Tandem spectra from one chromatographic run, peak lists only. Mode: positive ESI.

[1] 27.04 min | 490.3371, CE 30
59.0602 879
88.1120 999
95.0867 452
99.0440 500
346.3223 366

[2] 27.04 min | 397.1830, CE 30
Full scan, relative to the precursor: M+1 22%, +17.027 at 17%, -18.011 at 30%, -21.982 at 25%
79.0578 767
115.0760 999
168.8187 776
292.2688 835

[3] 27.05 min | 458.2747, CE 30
150.3422 999
184.3494 939

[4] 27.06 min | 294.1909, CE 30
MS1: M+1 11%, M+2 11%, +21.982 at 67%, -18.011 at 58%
74.7109 889
106.1372 987
164.9098 999

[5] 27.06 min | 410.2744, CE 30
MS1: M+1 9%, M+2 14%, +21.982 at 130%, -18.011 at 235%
62.6834 906
71.9981 801
85.0549 845
101.6855 755
131.0706 999

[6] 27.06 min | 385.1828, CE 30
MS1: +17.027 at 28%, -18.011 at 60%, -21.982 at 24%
88.0697 583
88.1121 806
97.0651 999
123.0414 878

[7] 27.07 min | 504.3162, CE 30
59.0604 478
77.9794 342
88.1119 999
145.1275 325

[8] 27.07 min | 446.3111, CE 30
59.0602 290
88.1120 999
88.9215 278
111.0800 279
123.0803 282
384.7669 260

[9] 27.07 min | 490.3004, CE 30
58.9859 472
59.0599 535
88.1117 999
97.0646 988
343.8661 598

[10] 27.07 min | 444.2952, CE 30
88.1117 999
99.9300 635
343.6712 580
407.2624 657

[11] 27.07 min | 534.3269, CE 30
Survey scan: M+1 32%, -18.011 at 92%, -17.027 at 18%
117.8547 844
294.8045 860
326.4042 999
532.3167 803

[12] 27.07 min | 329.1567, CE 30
91.0732 751
97.0646 999
132.1646 814
136.0181 699
183.0630 797
329.1540 913

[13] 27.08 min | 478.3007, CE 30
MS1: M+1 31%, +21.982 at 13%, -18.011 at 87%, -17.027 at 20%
59.0601 810
88.1122 699
97.0645 927
99.0442 999
342.8994 592

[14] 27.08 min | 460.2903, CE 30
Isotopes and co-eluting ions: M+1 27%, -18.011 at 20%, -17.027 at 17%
88.1120 999
102.1273 738
119.0858 790
440.3880 458

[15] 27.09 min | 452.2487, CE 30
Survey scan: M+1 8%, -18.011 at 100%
95.0527 999
233.1036 888
344.8214 875
376.7637 805

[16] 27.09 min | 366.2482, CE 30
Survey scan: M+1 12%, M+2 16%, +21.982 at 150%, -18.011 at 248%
66.5864 882
67.3301 999
104.1979 922
174.3987 991
263.7637 981

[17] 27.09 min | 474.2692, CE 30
55.4471 548
59.0602 842
63.6152 543
86.7955 623
87.4155 514
88.1121 999
111.6754 587

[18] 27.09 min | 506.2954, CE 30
88.1120 999
97.0648 359
99.0441 479
107.8567 400
199.1831 367

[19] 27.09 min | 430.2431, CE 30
88.1119 999
105.1037 429
133.9271 385
139.1609 437
156.0880 443

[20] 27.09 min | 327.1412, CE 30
198.6873 999

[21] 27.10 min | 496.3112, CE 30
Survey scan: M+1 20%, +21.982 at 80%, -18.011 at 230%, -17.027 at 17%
59.0604 993
162.1728 897
194.1718 959
223.7387 917
276.8233 999

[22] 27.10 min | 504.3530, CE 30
59.0603 807
88.1119 999
101.0596 455
348.8665 438

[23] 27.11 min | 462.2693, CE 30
88.1119 999
99.0436 615
102.1281 573
107.0260 455
113.0600 611
149.0754 506

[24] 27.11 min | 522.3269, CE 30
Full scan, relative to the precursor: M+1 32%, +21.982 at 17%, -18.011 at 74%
74.9565 803
99.0435 999
112.9138 664
141.6589 685

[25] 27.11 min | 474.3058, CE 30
80.6386 653
88.1119 999
101.8703 642
106.6388 610
119.7539 693
147.8470 589
226.4904 665
345.4427 586

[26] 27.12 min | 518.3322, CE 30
67.4145 568
78.5873 520
88.1119 999
95.7185 580
105.3513 564
120.5768 579
122.8535 642
153.4726 595
228.3049 624

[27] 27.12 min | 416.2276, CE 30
88.1121 999
102.1274 343
147.9721 306
385.9535 306

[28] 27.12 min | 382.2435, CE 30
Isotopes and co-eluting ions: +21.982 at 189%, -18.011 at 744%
61.2380 880
80.0000 855
90.2595 871
121.5943 894
127.2855 925
198.8741 859
282.2854 999

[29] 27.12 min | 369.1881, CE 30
51.1776 994
57.7974 838
76.6211 949
86.4110 999
92.1576 978

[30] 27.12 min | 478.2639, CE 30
59.0606 660
95.0848 982
97.0647 999
123.0800 766

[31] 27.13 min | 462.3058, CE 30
50.6489 411
88.1119 999
99.0437 444
102.5297 431
169.0858 441

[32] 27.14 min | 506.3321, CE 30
59.0602 731
67.0513 448
88.1118 999
97.0646 875
99.0437 849
113.0595 516
310.8958 576

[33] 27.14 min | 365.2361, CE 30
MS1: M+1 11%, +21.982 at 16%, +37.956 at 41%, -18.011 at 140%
59.0605 999
84.1960 637
170.8583 699
339.9289 652

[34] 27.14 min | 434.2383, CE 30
51.0192 393
74.0962 999
88.1120 982
96.1165 388
98.8759 368
399.0107 448

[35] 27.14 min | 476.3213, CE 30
53.2625 758
59.0604 834
88.1117 999
94.7459 673
102.1279 864
394.5815 799

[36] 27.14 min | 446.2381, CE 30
88.1119 999
102.1274 321
127.9978 327
291.3480 319

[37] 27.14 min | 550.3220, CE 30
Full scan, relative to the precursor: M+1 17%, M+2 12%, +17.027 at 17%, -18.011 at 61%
70.3512 999
88.4602 968
103.1120 993
393.3975 967
536.9444 975

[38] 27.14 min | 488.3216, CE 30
77.0911 392
87.9173 428
88.1119 999
105.9393 437
310.8179 472
319.9220 384

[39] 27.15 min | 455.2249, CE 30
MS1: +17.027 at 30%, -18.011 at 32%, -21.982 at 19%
59.0602 999
157.0262 759
193.0840 861
438.7216 855

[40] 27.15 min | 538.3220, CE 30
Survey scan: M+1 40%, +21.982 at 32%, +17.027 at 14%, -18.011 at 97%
59.0604 999
107.0071 793
125.1148 929
207.9704 785

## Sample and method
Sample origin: Caenorhabditis elegans
MS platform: Thermo Orbitrap ID-X Tribrid
Method: positive mode lipidomics, C18
Medium: NGM plates with OP50, 51 mM NaCl
Material: whole worms (day 1 adults)
Genotype: wild type
Time: day 1 adult
Sample: sample source: C.Elegans tissue
Study: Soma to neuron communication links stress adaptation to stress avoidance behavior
